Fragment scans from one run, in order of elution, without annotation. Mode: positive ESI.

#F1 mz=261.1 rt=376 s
moz 261.1 rel 100
moz 259.1 rel 38
moz 173.1 rel 9

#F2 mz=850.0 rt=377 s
moz 808.0 rel 100
moz 809.0 rel 16
moz 850.0 rel 15
moz 676.0 rel 14
moz 245.9 rel 7
moz 246.9 rel 6
moz 317.9 rel 5
moz 694.0 rel 5
moz 237.0 rel 4
moz 564.0 rel 4
moz 229.9 rel 3
moz 351.0 rel 3
moz 299.9 rel 3
moz 359.9 rel 3
moz 243.9 rel 3
moz 758.8 rel 2
moz 320.9 rel 2
moz 544.0 rel 2
moz 248.9 rel 2
moz 172.0 rel 2
moz 266.9 rel 2
moz 329.0 rel 2
moz 636.0 rel 2
moz 461.0 rel 2
moz 696.0 rel 2
moz 656.0 rel 2

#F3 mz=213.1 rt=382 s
moz 213.1 rel 100
moz 172.1 rel 19
moz 213.1 rel 10

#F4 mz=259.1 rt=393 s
moz 259.1 rel 100
moz 259.1 rel 11
moz 257.2 rel 10
moz 89.1 rel 10
moz 159.1 rel 6
moz 212.2 rel 5
moz 257.1 rel 5
moz 116.1 rel 5
moz 259.3 rel 4
moz 139.1 rel 3
moz 126.1 rel 3
moz 90.5 rel 2

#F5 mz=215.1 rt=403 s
moz 215.1 rel 100
moz 172.1 rel 11
moz 214.9 rel 9
moz 215.0 rel 7
moz 192.4 rel 6
moz 215.3 rel 3

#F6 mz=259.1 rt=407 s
moz 259.1 rel 100
moz 230.3 rel 17
moz 259.2 rel 12
moz 259.2 rel 9
moz 134.1 rel 6
moz 250.0 rel 4
moz 209.2 rel 4
moz 103.1 rel 3
moz 230.3 rel 2

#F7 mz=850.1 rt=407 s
moz 808.0 rel 100
moz 809.0 rel 22
moz 850.1 rel 15
moz 245.9 rel 11
moz 676.0 rel 9
moz 319.9 rel 6
moz 283.3 rel 5
moz 183.0 rel 4
moz 246.9 rel 4
moz 544.0 rel 4
moz 311.3 rel 4
moz 243.9 rel 4
moz 232.9 rel 3
moz 227.9 rel 3
moz 212.9 rel 3
moz 636.0 rel 3
moz 584.0 rel 3
moz 184.0 rel 3
moz 524.0 rel 3
moz 656.0 rel 3
moz 677.0 rel 3
moz 452.0 rel 3
moz 411.9 rel 3
moz 235.0 rel 2
moz 264.9 rel 2
moz 300.9 rel 2
moz 299.9 rel 2

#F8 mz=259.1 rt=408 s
moz 259.1 rel 100
moz 259.1 rel 11
moz 257.1 rel 6
moz 219.9 rel 4
moz 83.1 rel 4
moz 216.1 rel 3

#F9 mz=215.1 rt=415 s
moz 215.1 rel 100
moz 213.1 rel 6
moz 215.1 rel 6
moz 215.5 rel 3
moz 176.1 rel 3
moz 214.9 rel 2

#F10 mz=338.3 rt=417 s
moz 338.3 rel 100
moz 321.3 rel 59
moz 303.3 rel 44
moz 97.1 rel 31
moz 135.1 rel 26
moz 81.1 rel 22
moz 83.1 rel 18
moz 128.1 rel 17
moz 139.1 rel 15
moz 220.2 rel 13
moz 85.1 rel 13
moz 93.1 rel 12
moz 212.2 rel 11
moz 95.1 rel 10
moz 164.2 rel 10
moz 268.3 rel 9
moz 209.2 rel 9
moz 144.1 rel 8
moz 111.1 rel 8
moz 156.1 rel 7
moz 184.2 rel 7
moz 121.1 rel 7
moz 235.9 rel 7
moz 153.1 rel 7
moz 170.2 rel 7
moz 207.2 rel 7
moz 322.3 rel 7
moz 99.1 rel 6
moz 153.2 rel 6
moz 97.3 rel 6
moz 142.1 rel 6
moz 177.2 rel 6
moz 205.2 rel 6
moz 225.2 rel 6
moz 163.1 rel 6
moz 240.2 rel 6

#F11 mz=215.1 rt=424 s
moz 215.1 rel 100
moz 215.2 rel 4
moz 215.1 rel 4
moz 215.4 rel 4
moz 85.1 rel 3

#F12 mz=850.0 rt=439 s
moz 808.0 rel 100
moz 311.3 rel 51
moz 283.3 rel 45
moz 809.0 rel 20
moz 312.3 rel 14
moz 245.9 rel 13
moz 676.0 rel 11
moz 849.7 rel 10
moz 850.0 rel 9
moz 284.3 rel 6
moz 243.9 rel 6
moz 247.9 rel 6
moz 246.9 rel 5
moz 696.0 rel 5
moz 299.9 rel 5
moz 564.0 rel 4
moz 339.9 rel 3
moz 656.0 rel 3
moz 319.9 rel 3
moz 117.1 rel 3
moz 176.0 rel 3
moz 359.9 rel 3
moz 185.9 rel 3
moz 810.0 rel 3
moz 212.9 rel 3
moz 431.9 rel 3
moz 544.0 rel 3
moz 677.0 rel 2
moz 257.0 rel 2
moz 807.9 rel 2
moz 313.3 rel 2
moz 87.0 rel 2
moz 266.9 rel 2

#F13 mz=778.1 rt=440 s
moz 694.0 rel 100
moz 562.0 rel 26
moz 736.0 rel 25
moz 695.0 rel 20
moz 227.2 rel 16
moz 450.0 rel 16
moz 243.9 rel 16
moz 246.9 rel 14
moz 338.0 rel 12
moz 470.0 rel 11
moz 317.9 rel 10
moz 223.9 rel 9
moz 343.2 rel 8
moz 580.0 rel 8
moz 306.0 rel 8
moz 542.0 rel 8
moz 337.3 rel 8
moz 81.1 rel 7
moz 315.9 rel 7
moz 234.0 rel 6
moz 322.7 rel 6
moz 302.9 rel 6
moz 430.0 rel 6
moz 161.1 rel 6
moz 185.0 rel 6
moz 282.3 rel 6
moz 339.0 rel 6
moz 340.3 rel 6
moz 559.4 rel 6
moz 203.1 rel 5
moz 255.9 rel 5
moz 262.9 rel 5
moz 428.0 rel 5
moz 719.5 rel 5
moz 265.3 rel 5
moz 389.9 rel 5

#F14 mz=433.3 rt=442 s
moz 433.3 rel 100
moz 247.0 rel 69
moz 99.0 rel 59
moz 229.0 rel 46
moz 213.0 rel 45
moz 197.0 rel 38
moz 215.0 rel 23
moz 217.0 rel 22
moz 181.0 rel 20
moz 231.0 rel 19
moz 233.0 rel 19
moz 195.0 rel 15
moz 183.0 rel 14
moz 281.1 rel 11
moz 234.0 rel 10
moz 197.0 rel 10
moz 200.0 rel 10
moz 117.0 rel 9
moz 230.0 rel 9
moz 248.0 rel 9
moz 317.1 rel 9
moz 179.0 rel 8
moz 216.0 rel 7
moz 282.1 rel 7
moz 211.0 rel 7
moz 207.6 rel 7
moz 431.4 rel 6
moz 199.0 rel 6
moz 235.0 rel 6
moz 267.1 rel 6
moz 212.0 rel 6
moz 249.0 rel 6
moz 198.0 rel 6
moz 301.1 rel 6
moz 263.1 rel 5
moz 349.2 rel 5

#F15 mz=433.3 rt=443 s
moz 433.3 rel 100
moz 99.0 rel 66
moz 199.0 rel 28
moz 229.0 rel 27
moz 197.0 rel 26
moz 233.0 rel 23
moz 213.0 rel 22
moz 247.0 rel 21
moz 281.1 rel 18
moz 215.0 rel 16
moz 267.1 rel 14
moz 211.0 rel 14
moz 285.1 rel 11
moz 297.1 rel 11
moz 198.0 rel 11
moz 169.0 rel 10
moz 195.0 rel 9
moz 283.1 rel 9
moz 214.0 rel 9
moz 231.0 rel 8
moz 179.0 rel 8
moz 217.0 rel 8
moz 282.1 rel 7
moz 240.4 rel 7
moz 301.1 rel 7
moz 197.0 rel 6
moz 155.0 rel 6
moz 201.0 rel 6
moz 217.0 rel 6
moz 135.1 rel 6
moz 117.0 rel 6
moz 367.2 rel 6
moz 431.3 rel 6
moz 180.0 rel 5
moz 196.9 rel 5
moz 268.1 rel 5

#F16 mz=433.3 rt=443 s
moz 433.3 rel 100
moz 99.0 rel 77
moz 213.0 rel 68
moz 281.1 rel 32
moz 247.0 rel 23
moz 197.0 rel 23
moz 215.0 rel 20
moz 229.0 rel 19
moz 198.0 rel 14
moz 351.2 rel 14
moz 216.0 rel 12
moz 233.0 rel 12
moz 121.1 rel 12
moz 197.0 rel 12
moz 181.0 rel 12
moz 169.0 rel 11
moz 230.0 rel 11
moz 217.0 rel 11
moz 199.0 rel 9
moz 268.1 rel 9
moz 198.9 rel 8
moz 235.3 rel 8
moz 283.1 rel 8
moz 153.0 rel 8
moz 431.2 rel 8
moz 195.0 rel 7
moz 233.1 rel 7
moz 248.0 rel 7
moz 297.1 rel 7
moz 199.0 rel 7
moz 267.1 rel 7
moz 433.2 rel 7
moz 137.1 rel 6
moz 211.0 rel 6
moz 282.1 rel 6
moz 183.0 rel 6

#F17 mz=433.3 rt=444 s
moz 99.0 rel 100
moz 433.3 rel 78
moz 213.0 rel 20
moz 247.0 rel 16
moz 229.0 rel 13
moz 197.0 rel 13
moz 217.0 rel 12
moz 431.3 rel 10
moz 195.0 rel 9
moz 231.0 rel 9
moz 113.1 rel 8
moz 231.0 rel 8
moz 281.1 rel 8
moz 199.0 rel 7
moz 283.1 rel 7
moz 267.1 rel 7
moz 193.1 rel 6
moz 117.0 rel 6
moz 297.1 rel 6
moz 183.0 rel 5
moz 182.0 rel 5
moz 249.0 rel 5
moz 180.0 rel 5
moz 98.9 rel 5
moz 215.0 rel 5
moz 236.0 rel 4
moz 169.0 rel 4
moz 374.0 rel 4
moz 200.0 rel 4
moz 169.2 rel 4
moz 233.0 rel 4
moz 235.0 rel 4
moz 165.0 rel 3
moz 199.0 rel 3
moz 248.0 rel 3
moz 351.2 rel 3

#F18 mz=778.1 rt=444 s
moz 694.0 rel 100
moz 736.0 rel 34
moz 695.0 rel 22
moz 562.0 rel 22
moz 243.9 rel 20
moz 542.0 rel 14
moz 338.9 rel 11
moz 149.1 rel 10
moz 225.9 rel 10
moz 429.9 rel 9
moz 450.0 rel 9
moz 550.6 rel 9
moz 737.0 rel 9
moz 255.9 rel 8
moz 565.2 rel 7
moz 264.9 rel 7
moz 254.3 rel 7
moz 202.0 rel 7
moz 236.0 rel 7
moz 174.0 rel 6
moz 689.5 rel 6
moz 330.3 rel 6
moz 716.5 rel 6
moz 186.1 rel 6
moz 91.1 rel 6
moz 163.1 rel 6
moz 672.7 rel 6
moz 284.3 rel 6
moz 384.3 rel 6
moz 469.3 rel 6
moz 185.0 rel 5
moz 341.3 rel 5
moz 552.3 rel 5
moz 101.1 rel 5
moz 210.9 rel 5
moz 250.9 rel 5

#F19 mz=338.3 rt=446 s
moz 338.3 rel 100
moz 321.3 rel 20
moz 83.1 rel 13
moz 97.1 rel 12
moz 97.1 rel 10
moz 322.3 rel 10
moz 303.3 rel 9
moz 121.1 rel 8
moz 128.1 rel 8
moz 95.1 rel 8
moz 170.2 rel 7
moz 81.1 rel 7
moz 109.1 rel 7
moz 123.1 rel 7
moz 111.1 rel 6
moz 153.1 rel 5
moz 156.1 rel 5
moz 114.1 rel 5
moz 181.2 rel 5
moz 149.1 rel 4
moz 167.1 rel 4
moz 100.1 rel 4
moz 124.1 rel 4
moz 212.2 rel 4
moz 111.1 rel 4
moz 269.3 rel 4
moz 184.2 rel 4
moz 240.2 rel 4
moz 142.1 rel 4
moz 254.3 rel 4
moz 226.2 rel 3
moz 79.1 rel 3
moz 251.2 rel 3
moz 282.3 rel 3
moz 304.3 rel 3
moz 135.1 rel 3

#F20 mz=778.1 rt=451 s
moz 694.0 rel 100
moz 243.9 rel 21
moz 562.0 rel 14
moz 736.0 rel 14
moz 450.0 rel 10
moz 566.7 rel 8
moz 295.9 rel 8
moz 778.1 rel 7
moz 137.1 rel 7
moz 201.0 rel 7
moz 479.4 rel 7
moz 438.4 rel 6
moz 522.0 rel 6
moz 582.0 rel 6
moz 186.1 rel 6
moz 189.1 rel 6
moz 245.9 rel 6
moz 208.1 rel 6
moz 289.1 rel 6
moz 149.1 rel 5
moz 698.4 rel 5
moz 246.9 rel 5
moz 183.0 rel 5
moz 774.6 rel 5
moz 92.0 rel 5
moz 365.7 rel 5
moz 111.1 rel 5
moz 208.9 rel 5
moz 337.9 rel 5
moz 516.0 rel 5
moz 81.1 rel 5
moz 150.9 rel 5
moz 167.1 rel 5
moz 181.0 rel 5
moz 677.0 rel 5
moz 174.0 rel 4

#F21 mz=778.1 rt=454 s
moz 694.0 rel 100
moz 695.0 rel 29
moz 736.0 rel 28
moz 243.9 rel 25
moz 241.9 rel 23
moz 430.0 rel 21
moz 562.0 rel 18
moz 409.9 rel 15
moz 87.0 rel 14
moz 263.9 rel 12
moz 583.0 rel 12
moz 184.1 rel 11
moz 264.9 rel 10
moz 693.9 rel 10
moz 108.1 rel 10
moz 737.0 rel 10
moz 246.9 rel 10
moz 580.0 rel 10
moz 171.0 rel 9
moz 184.0 rel 8
moz 470.3 rel 8
moz 736.5 rel 8
moz 700.0 rel 8
moz 716.6 rel 8
moz 93.1 rel 7
moz 605.6 rel 7
moz 95.1 rel 7
moz 172.1 rel 7
moz 388.0 rel 7
moz 407.3 rel 7
moz 227.9 rel 7
moz 177.1 rel 7
moz 235.0 rel 7
moz 389.8 rel 7
moz 559.4 rel 7
moz 183.0 rel 7

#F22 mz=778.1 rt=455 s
moz 694.0 rel 100
moz 736.0 rel 19
moz 695.0 rel 18
moz 81.0 rel 15
moz 693.9 rel 12
moz 737.0 rel 10
moz 243.9 rel 9
moz 562.0 rel 8
moz 315.9 rel 8
moz 430.0 rel 8
moz 273.7 rel 7
moz 450.0 rel 7
moz 338.9 rel 6
moz 283.3 rel 5
moz 778.1 rel 5
moz 125.1 rel 5
moz 778.1 rel 5
moz 244.9 rel 5
moz 203.1 rel 4
moz 233.2 rel 4
moz 248.9 rel 4
moz 147.0 rel 4
moz 245.9 rel 4
moz 246.9 rel 4
moz 229.2 rel 4
moz 317.9 rel 4
moz 545.9 rel 4
moz 237.0 rel 4
moz 302.9 rel 4
moz 310.3 rel 4
moz 577.5 rel 4
moz 616.4 rel 4
moz 774.5 rel 4
moz 472.9 rel 4
moz 762.7 rel 4
moz 255.2 rel 4

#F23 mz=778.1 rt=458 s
moz 694.0 rel 100
moz 736.0 rel 22
moz 695.0 rel 12
moz 562.0 rel 11
moz 243.9 rel 7
moz 93.1 rel 6
moz 87.0 rel 6
moz 542.0 rel 6
moz 183.0 rel 6
moz 230.9 rel 6
moz 147.1 rel 5
moz 135.1 rel 5
moz 317.9 rel 5
moz 338.9 rel 5
moz 187.1 rel 4
moz 450.0 rel 4
moz 226.9 rel 4
moz 264.9 rel 4
moz 227.9 rel 4
moz 778.1 rel 4
moz 208.0 rel 4
moz 774.1 rel 4
moz 149.1 rel 4
moz 199.0 rel 3
moz 261.3 rel 3
moz 269.5 rel 3
moz 775.7 rel 3
moz 227.2 rel 3
moz 228.0 rel 3
moz 237.9 rel 3
moz 247.1 rel 3
moz 407.3 rel 3
moz 97.1 rel 3
moz 157.1 rel 3
moz 175.2 rel 3
moz 431.0 rel 3

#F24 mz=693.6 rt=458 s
moz 693.6 rel 100
moz 309.3 rel 8
moz 283.3 rel 7
moz 84.1 rel 2
moz 690.6 rel 2
moz 393.2 rel 2
moz 629.0 rel 2
moz 636.1 rel 2
moz 284.3 rel 1
moz 327.2 rel 1
moz 81.1 rel 1
moz 309.3 rel 1
moz 83.1 rel 1
moz 108.1 rel 1
moz 201.2 rel 1
moz 691.4 rel 1
moz 112.1 rel 1
moz 215.2 rel 1
moz 693.4 rel 1
moz 264.3 rel 1
moz 382.3 rel 1
moz 693.7 rel 1
moz 281.3 rel 1
moz 319.2 rel 1
moz 101.1 rel 1
moz 108.1 rel 1
moz 215.1 rel 1
moz 228.2 rel 1
moz 270.0 rel 1
moz 623.4 rel 1
moz 690.4 rel 1
moz 107.9 rel 1
moz 130.1 rel 1
moz 690.5 rel 1
moz 193.1 rel 1
moz 228.2 rel 1

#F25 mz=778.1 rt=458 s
moz 694.0 rel 100
moz 736.0 rel 41
moz 450.0 rel 28
moz 243.9 rel 25
moz 184.1 rel 19
moz 562.0 rel 18
moz 87.0 rel 16
moz 151.0 rel 15
moz 695.0 rel 15
moz 246.9 rel 13
moz 317.9 rel 12
moz 184.0 rel 10
moz 234.0 rel 9
moz 582.0 rel 8
moz 315.2 rel 7
moz 150.0 rel 7
moz 80.1 rel 7
moz 146.6 rel 7
moz 443.2 rel 7
moz 545.4 rel 7
moz 676.0 rel 6
moz 326.0 rel 6
moz 173.2 rel 6
moz 228.2 rel 6
moz 241.9 rel 6
moz 311.3 rel 6
moz 429.9 rel 6
moz 203.1 rel 6
moz 679.4 rel 6
moz 115.1 rel 5
moz 166.1 rel 5
moz 186.1 rel 5
moz 249.9 rel 5
moz 636.6 rel 5
moz 776.5 rel 5
moz 177.1 rel 5

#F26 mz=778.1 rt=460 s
moz 694.0 rel 100
moz 736.0 rel 17
moz 243.9 rel 15
moz 430.0 rel 12
moz 695.0 rel 11
moz 244.9 rel 10
moz 776.6 rel 8
moz 317.9 rel 8
moz 87.0 rel 7
moz 176.0 rel 7
moz 315.9 rel 6
moz 246.9 rel 6
moz 183.0 rel 5
moz 693.9 rel 5
moz 336.9 rel 5
moz 582.0 rel 5
moz 118.1 rel 5
moz 255.1 rel 5
moz 108.1 rel 5
moz 231.9 rel 5
moz 265.0 rel 5
moz 669.1 rel 5
moz 774.6 rel 5
moz 257.0 rel 4
moz 304.0 rel 4
moz 117.1 rel 4
moz 211.9 rel 4
moz 81.1 rel 4
moz 363.3 rel 4
moz 185.9 rel 4
moz 233.2 rel 4
moz 296.9 rel 4
moz 562.0 rel 4
moz 581.1 rel 4
moz 764.6 rel 4
moz 149.9 rel 4

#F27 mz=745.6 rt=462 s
moz 745.6 rel 100
moz 117.1 rel 4
moz 309.3 rel 4
moz 87.0 rel 3
moz 233.2 rel 3
moz 436.3 rel 3
moz 429.3 rel 2
moz 109.1 rel 2
moz 217.1 rel 2
moz 95.1 rel 2
moz 207.2 rel 2
moz 743.6 rel 2
moz 272.7 rel 2
moz 243.2 rel 2
moz 427.3 rel 2
moz 372.2 rel 2
moz 149.1 rel 2
moz 225.1 rel 2
moz 745.9 rel 2
moz 175.1 rel 2
moz 388.3 rel 2
moz 81.0 rel 2
moz 244.2 rel 2
moz 313.2 rel 2
moz 442.4 rel 2
moz 137.1 rel 1
moz 147.1 rel 1
moz 311.3 rel 1
moz 730.9 rel 1
moz 310.3 rel 1
moz 308.3 rel 1
moz 742.5 rel 1
moz 177.0 rel 1
moz 506.1 rel 1
moz 603.4 rel 1
moz 603.5 rel 1

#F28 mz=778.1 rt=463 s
moz 694.0 rel 100
moz 736.0 rel 59
moz 562.0 rel 20
moz 695.0 rel 16
moz 450.0 rel 16
moz 183.0 rel 12
moz 430.0 rel 10
moz 339.3 rel 8
moz 737.1 rel 8
moz 409.9 rel 8
moz 542.0 rel 8
moz 300.1 rel 8
moz 317.9 rel 8
moz 335.9 rel 8
moz 153.1 rel 7
moz 390.0 rel 7
moz 314.0 rel 7
moz 693.9 rel 7
moz 117.1 rel 6
moz 246.9 rel 6
moz 288.0 rel 6
moz 776.6 rel 6
moz 189.0 rel 6
moz 297.9 rel 6
moz 307.3 rel 6
moz 435.3 rel 6
moz 448.0 rel 6
moz 775.5 rel 6
moz 775.6 rel 6
moz 182.0 rel 6
moz 207.1 rel 6
moz 100.1 rel 5
moz 616.5 rel 5
moz 288.9 rel 5
moz 241.9 rel 5
moz 535.3 rel 5

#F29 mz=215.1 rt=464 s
moz 215.1 rel 100
moz 87.0 rel 5
moz 89.1 rel 4
moz 198.1 rel 4
moz 215.2 rel 1

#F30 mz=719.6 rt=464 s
moz 719.6 rel 100
moz 309.3 rel 28
moz 310.3 rel 3
moz 244.9 rel 2
moz 306.3 rel 2
moz 147.1 rel 2
moz 120.1 rel 2
moz 514.6 rel 2
moz 328.2 rel 2
moz 95.1 rel 2
moz 211.1 rel 1
moz 415.3 rel 1
moz 418.3 rel 1
moz 579.5 rel 1
moz 280.2 rel 1
moz 700.6 rel 1
moz 87.0 rel 1
moz 340.2 rel 1
moz 362.2 rel 1
moz 495.3 rel 1
moz 716.7 rel 1
moz 99.0 rel 1
moz 204.1 rel 1
moz 701.6 rel 1
moz 717.5 rel 1
moz 156.1 rel 1
moz 273.1 rel 1
moz 283.3 rel 1
moz 284.3 rel 1
moz 404.8 rel 1
moz 542.4 rel 1
moz 603.4 rel 1
moz 232.2 rel 1
moz 717.6 rel 1
moz 463.3 rel 1
moz 101.1 rel 1

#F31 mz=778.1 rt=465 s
moz 694.0 rel 100
moz 736.0 rel 24
moz 243.9 rel 17
moz 562.0 rel 16
moz 245.9 rel 11
moz 737.0 rel 11
moz 241.9 rel 10
moz 181.0 rel 10
moz 372.1 rel 9
moz 695.0 rel 9
moz 371.1 rel 8
moz 696.0 rel 8
moz 297.9 rel 8
moz 311.3 rel 7
moz 317.9 rel 6
moz 545.4 rel 6
moz 240.1 rel 6
moz 169.1 rel 6
moz 186.1 rel 6
moz 176.0 rel 6
moz 257.2 rel 6
moz 267.9 rel 6
moz 246.9 rel 5
moz 580.0 rel 5
moz 111.1 rel 5
moz 693.9 rel 5
moz 87.0 rel 5
moz 173.0 rel 5
moz 239.7 rel 5
moz 255.2 rel 5
moz 430.0 rel 5
moz 776.5 rel 5
moz 409.9 rel 5
moz 129.1 rel 5
moz 175.1 rel 5
moz 268.0 rel 5

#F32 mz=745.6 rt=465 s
moz 745.6 rel 100
moz 167.1 rel 4
moz 233.2 rel 4
moz 184.1 rel 3
moz 117.1 rel 3
moz 175.1 rel 3
moz 302.1 rel 3
moz 81.0 rel 3
moz 146.1 rel 2
moz 225.0 rel 2
moz 204.1 rel 2
moz 137.1 rel 2
moz 300.0 rel 2
moz 310.3 rel 2
moz 227.0 rel 2
moz 741.6 rel 2
moz 221.0 rel 1
moz 241.0 rel 1
moz 311.3 rel 1
moz 359.0 rel 1
moz 282.1 rel 1
moz 293.2 rel 1
moz 305.4 rel 1
moz 720.6 rel 1
moz 291.2 rel 1
moz 239.1 rel 1
moz 429.1 rel 1
moz 189.2 rel 1
moz 204.7 rel 1
moz 379.3 rel 1
moz 115.1 rel 1
moz 186.6 rel 1
moz 356.1 rel 1
moz 301.1 rel 1
moz 306.3 rel 1
moz 689.8 rel 1

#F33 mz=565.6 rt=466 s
moz 310.3 rel 100
moz 282.3 rel 62
moz 565.6 rel 61
moz 327.3 rel 24
moz 299.3 rel 23
moz 283.3 rel 21
moz 309.3 rel 20
moz 311.3 rel 19
moz 281.3 rel 11
moz 184.2 rel 10
moz 312.3 rel 8
moz 328.3 rel 7
moz 300.3 rel 6
moz 121.4 rel 5
moz 228.7 rel 4
moz 563.4 rel 4
moz 198.5 rel 4
moz 475.4 rel 4
moz 96.3 rel 4
moz 565.5 rel 4
moz 265.3 rel 3
moz 310.2 rel 3
moz 75.0 rel 3
moz 179.1 rel 3
moz 241.1 rel 3
moz 513.1 rel 3
moz 563.5 rel 3
moz 210.1 rel 2
moz 232.2 rel 2
moz 563.5 rel 2
moz 122.9 rel 2
moz 128.0 rel 2
moz 227.2 rel 2
moz 329.3 rel 2
moz 434.4 rel 2
moz 326.7 rel 2

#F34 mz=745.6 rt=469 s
moz 745.6 rel 100
moz 117.1 rel 6
moz 175.1 rel 4
moz 233.2 rel 4
moz 742.5 rel 4
moz 309.3 rel 2
moz 234.2 rel 2
moz 241.2 rel 2
moz 184.1 rel 2
moz 214.2 rel 2
moz 310.3 rel 2
moz 139.6 rel 1
moz 142.2 rel 1
moz 741.5 rel 1
moz 345.0 rel 1
moz 208.6 rel 1
moz 115.1 rel 1
moz 101.1 rel 1
moz 149.1 rel 1
moz 203.1 rel 1
moz 308.3 rel 1
moz 615.9 rel 1
moz 726.4 rel 1
moz 311.3 rel 1
moz 129.0 rel 1
moz 539.0 rel 1
moz 273.2 rel 1
moz 185.1 rel 1
moz 203.2 rel 1
moz 575.4 rel 1
moz 217.2 rel 1
moz 416.1 rel 1
moz 685.6 rel 1
moz 125.1 rel 1
moz 139.1 rel 1
moz 281.2 rel 1

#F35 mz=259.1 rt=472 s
moz 259.1 rel 100
moz 176.9 rel 7
moz 241.2 rel 6
moz 259.5 rel 5
moz 259.2 rel 4
moz 257.3 rel 4
moz 259.4 rel 3
moz 257.2 rel 3

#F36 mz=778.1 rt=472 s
moz 694.0 rel 100
moz 695.0 rel 22
moz 736.0 rel 21
moz 243.9 rel 20
moz 562.0 rel 11
moz 775.5 rel 11
moz 694.1 rel 9
moz 117.1 rel 8
moz 245.9 rel 8
moz 317.9 rel 8
moz 248.9 rel 8
moz 297.9 rel 8
moz 246.9 rel 7
moz 244.9 rel 7
moz 151.1 rel 5
moz 542.0 rel 5
moz 228.9 rel 5
moz 210.6 rel 5
moz 773.9 rel 5
moz 99.0 rel 5
moz 179.0 rel 5
moz 241.9 rel 5
moz 165.0 rel 5
moz 206.0 rel 5
moz 207.9 rel 5
moz 218.0 rel 5
moz 313.2 rel 5
moz 270.5 rel 5
moz 227.2 rel 4
moz 257.0 rel 4
moz 83.1 rel 4
moz 208.9 rel 4
moz 204.1 rel 4
moz 272.0 rel 4
moz 331.0 rel 4
moz 337.9 rel 4

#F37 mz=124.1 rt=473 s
moz 124.1 rel 100
moz 124.0 rel 9
moz 84.1 rel 5

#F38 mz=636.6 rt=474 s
moz 636.6 rel 100
moz 283.3 rel 80
moz 309.3 rel 70
moz 284.3 rel 15
moz 310.3 rel 12
moz 83.1 rel 11
moz 633.5 rel 6
moz 633.6 rel 6
moz 603.5 rel 6
moz 636.7 rel 5
moz 339.3 rel 5
moz 602.6 rel 4
moz 340.3 rel 4
moz 517.6 rel 4
moz 264.3 rel 4
moz 135.1 rel 4
moz 239.2 rel 4
moz 313.3 rel 4
moz 137.1 rel 3
moz 620.6 rel 3
moz 109.1 rel 3
moz 230.5 rel 3
moz 557.0 rel 3
moz 97.1 rel 3
moz 203.2 rel 3
moz 411.2 rel 3
moz 434.4 rel 3
moz 130.1 rel 3
moz 291.1 rel 3
moz 633.6 rel 3
moz 636.4 rel 3
moz 133.1 rel 3
moz 233.2 rel 3
moz 603.6 rel 3
moz 311.3 rel 3
moz 636.7 rel 3

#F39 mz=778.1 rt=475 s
moz 694.0 rel 100
moz 736.0 rel 26
moz 562.0 rel 23
moz 737.0 rel 17
moz 175.1 rel 14
moz 243.9 rel 13
moz 429.9 rel 12
moz 778.1 rel 9
moz 157.1 rel 9
moz 237.0 rel 9
moz 409.9 rel 9
moz 450.0 rel 9
moz 776.6 rel 8
moz 117.1 rel 8
moz 231.2 rel 7
moz 137.1 rel 7
moz 202.0 rel 7
moz 242.0 rel 7
moz 542.0 rel 7
moz 730.1 rel 7
moz 210.9 rel 6
moz 241.9 rel 6
moz 348.0 rel 6
moz 493.4 rel 6
moz 153.0 rel 6
moz 328.0 rel 6
moz 695.0 rel 6
moz 146.1 rel 6
moz 259.1 rel 6
moz 315.9 rel 6
moz 317.9 rel 6
moz 343.2 rel 6
moz 252.1 rel 5
moz 723.5 rel 5
moz 238.0 rel 5
moz 747.5 rel 5

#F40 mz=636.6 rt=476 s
moz 636.6 rel 100
moz 283.3 rel 89
moz 309.3 rel 69
moz 310.3 rel 20
moz 284.3 rel 11
moz 620.6 rel 10
moz 339.3 rel 9
moz 355.4 rel 6
moz 616.6 rel 5
moz 229.1 rel 5
moz 633.5 rel 5
moz 80.1 rel 4
moz 98.1 rel 4
moz 216.0 rel 4
moz 110.7 rel 4
moz 590.6 rel 4
moz 95.1 rel 4
moz 181.2 rel 4
moz 107.1 rel 4
moz 161.1 rel 4
moz 636.5 rel 4
moz 617.4 rel 4
moz 628.2 rel 4
moz 121.1 rel 4
moz 153.1 rel 4
moz 336.3 rel 4
moz 261.3 rel 3
moz 262.2 rel 3
moz 603.5 rel 3
moz 135.1 rel 3
moz 286.4 rel 3
moz 313.3 rel 3
moz 618.5 rel 3
moz 621.6 rel 3
moz 81.0 rel 3
moz 256.2 rel 3

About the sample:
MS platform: maXis
Study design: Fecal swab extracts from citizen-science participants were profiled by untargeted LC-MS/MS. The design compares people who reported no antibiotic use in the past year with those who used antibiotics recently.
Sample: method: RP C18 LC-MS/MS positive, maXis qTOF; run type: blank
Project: AMG 500 antibiotics 09222016
